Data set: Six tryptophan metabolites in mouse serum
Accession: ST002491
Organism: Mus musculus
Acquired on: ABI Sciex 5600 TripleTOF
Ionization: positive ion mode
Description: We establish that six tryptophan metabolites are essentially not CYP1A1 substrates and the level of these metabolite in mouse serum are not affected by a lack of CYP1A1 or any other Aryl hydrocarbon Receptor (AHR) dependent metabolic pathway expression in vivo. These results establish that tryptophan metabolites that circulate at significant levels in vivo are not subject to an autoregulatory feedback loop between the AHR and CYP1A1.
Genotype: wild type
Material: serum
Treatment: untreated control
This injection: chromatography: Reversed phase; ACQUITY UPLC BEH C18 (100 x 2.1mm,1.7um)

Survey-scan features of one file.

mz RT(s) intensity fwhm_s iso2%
330.1918 411 2.2e3 10 -
299.1464 414 2.0e3 12 -
441.1150 428 2.6e3 12 -
430.1284 444 1.1e5 7 -
431.1357 444 5.7e4 7 -
211.0940 444 5.7e4 7 -
171.1014 444 5.2e4 7 -
399.1866 444 3.3e4 7 -
125.0958 444 3.0e4 7 -
603.2685 444 2.5e4 7 -
415.1637 444 2.3e4 7 -
233.0761 444 8.9e3 7 -
401.1848 444 7.8e3 7 -
143.1066 444 5.4e3 7 -
189.1120 444 5.4e3 7 -
153.0908 444 5.3e3 7 -
135.0802 444 3.1e3 7 -
283.0505 447 1.5e4 12 -
284.0576 447 1.1e4 12 -
227.0590 447 2.6e3 10 -
255.1207 452 9.8e3 17 -
215.1275 452 8.6e3 17 -
313.1627 452 7.7e3 7 -
273.1682 452 3.7e3 12 -
185.1149 459 1.8e3 10 -
977.2404 473 9.7e3 7 -
976.9900 473 4.7e3 7 -
982.4846 473 1.8e3 7 -
158.9613 478 2.7e3 128 -
225.1104 513 2.8e3 10 -
139.1116 513 2.3e3 10 -
247.1540 520 2.4e3 7 -
269.1364 523 1.6e4 10 -
225.1099 523 7.7e3 10 -
229.1436 523 7.3e3 10 -
185.1172 523 7.0e3 12 -
297.0662 523 6.2e3 10 -
190.0863 523 5.0e3 7 -
298.0726 523 4.1e3 10 -
139.1115 523 3.1e3 10 -
130.0647 523 2.4e3 10 -
331.2094 525 2.5e3 52 -
281.1729 566 1.8e3 10 -
853.9715 568 7.0e3 10 -
854.0963 568 6.4e3 10 -
854.2219 568 5.2e3 10 -
853.8461 568 5.2e3 10 -
975.8234 568 5.2e3 10 -
759.3082 568 5.0e3 10 -
759.1973 568 4.4e3 10 -
975.9663 568 3.8e3 12 -
759.0852 568 3.7e3 10 -
976.1081 568 3.6e3 10 -
975.6809 568 3.0e3 12 -
853.7198 568 2.9e3 10 -
759.5311 568 2.6e3 10 -
976.2509 568 2.6e3 10 -
854.4726 568 2.0e3 10 -
975.5370 568 2.0e3 10 -
683.3783 568 1.8e3 10 -
199.1326 596 7.2e3 7 -
239.1255 596 5.9e3 7 -
311.0816 596 4.5e3 10 -
213.1096 608 2.0e4 10 -
191.1280 608 2.0e3 10 -
930.3715 615 2.1e4 7 -
930.1704 615 2.0e4 7 -
930.2701 615 2.0e4 7 -
930.4697 615 1.8e4 7 -
930.5709 615 1.4e4 7 17
845.7918 615 1.2e4 7 -
845.8840 615 1.1e4 7 -
845.7005 615 1.1e4 7 -
845.9756 615 1.1e4 7 -
929.9694 615 9.6e3 7 -
930.6727 615 9.5e3 7 -
845.6096 615 8.1e3 7 -
846.0659 615 8.0e3 7 -
930.0707 615 7.2e3 10 -
930.7710 615 5.9e3 7 -
845.5176 615 5.8e3 7 -
846.1564 615 5.3e3 7 -
929.8694 615 4.4e3 7 -
211.1328 615 3.9e3 12 -
846.2475 615 3.7e3 7 -
775.4768 615 3.5e3 7 -
233.1150 615 3.0e3 10 -
775.3959 615 2.9e3 7 -
932.4685 615 2.8e3 7 -
775.3100 615 2.8e3 7 -
932.2707 615 2.4e3 7 -
846.3373 615 2.1e3 7 -
425.1685 615 2.0e3 14 -
246.2423 618 3.9e3 7 -
266.1729 627 2.7e3 7 -
226.1805 627 2.5e3 12 -
970.2537 632 2.7e4 10 -
970.3665 632 2.2e4 12 -
970.4774 632 1.9e4 12 -
970.5882 632 1.7e4 14 -
